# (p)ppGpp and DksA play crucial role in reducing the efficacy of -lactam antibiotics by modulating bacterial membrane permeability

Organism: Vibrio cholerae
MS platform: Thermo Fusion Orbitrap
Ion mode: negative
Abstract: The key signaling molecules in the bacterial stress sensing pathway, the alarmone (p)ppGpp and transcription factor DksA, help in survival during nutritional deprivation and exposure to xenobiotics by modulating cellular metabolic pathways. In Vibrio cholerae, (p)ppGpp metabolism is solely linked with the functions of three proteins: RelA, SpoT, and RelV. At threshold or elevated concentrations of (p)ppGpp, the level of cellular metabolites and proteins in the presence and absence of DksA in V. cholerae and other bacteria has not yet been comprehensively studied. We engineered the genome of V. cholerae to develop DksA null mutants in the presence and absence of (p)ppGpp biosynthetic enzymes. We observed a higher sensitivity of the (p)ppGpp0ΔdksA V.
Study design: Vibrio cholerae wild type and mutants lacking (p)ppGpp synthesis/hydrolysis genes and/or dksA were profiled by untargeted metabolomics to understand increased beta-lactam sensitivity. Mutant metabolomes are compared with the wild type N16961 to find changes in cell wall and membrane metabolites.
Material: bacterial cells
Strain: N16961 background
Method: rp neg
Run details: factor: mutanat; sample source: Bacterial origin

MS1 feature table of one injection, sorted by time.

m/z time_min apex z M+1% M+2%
94.9948 2.50 2.9e3 - - -
377.9561 2.53 2.8e4 - - -
405.9011 2.53 2.3e4 - - -
200.0565 2.53 2.2e4 - - -
319.0785 2.53 1.9e4 - - -
437.9673 2.53 1.7e4 - - -
275.0101 2.53 1.7e4 - - -
341.0300 2.53 1.4e4 - - -
307.0554 2.53 1.4e4 - - -
110.0246 2.53 1.2e4 - - -
290.0652 2.53 1.2e4 - - -
410.9749 2.53 8.4e3 - - -
445.9436 2.53 6.7e3 - - -
545.9421 2.53 4.9e3 - - -
332.9585 2.53 4.9e3 - - -
447.0250 2.53 4.7e3 - - -
369.0085 2.56 1.5e4 - - -
229.0355 2.56 1.2e4 - - -
136.8630 2.56 9.6e3 - - -
90.9952 2.56 9.4e3 - - -
172.0332 2.56 8.8e3 - - -
472.9626 2.56 7.6e3 - - -
336.0604 2.56 7.3e3 - - -
409.0140 2.56 6.6e3 - - -
415.0996 2.56 6.5e3 - - -
357.0430 2.56 6.1e3 - - -
303.0183 2.56 4.9e3 - - -
68.9955 2.56 4.3e3 - - -
467.9256 2.56 4.0e3 - - -
523.9600 2.56 3.1e3 - - -
617.2261 2.59 3.6e3 - - -
104.9280 2.59 2.8e3 - - -
180.0527 2.62 1.1e4 - - -
190.0179 2.62 6.2e3 - - -
288.1203 2.62 6.2e3 - - -
269.2124 2.62 3.7e3 - - -
182.9193 2.62 3.0e3 - - -
269.8452 2.65 7.4e3 - - -
173.1182 2.65 4.7e3 - - -
315.9525 2.65 4.5e3 - - -
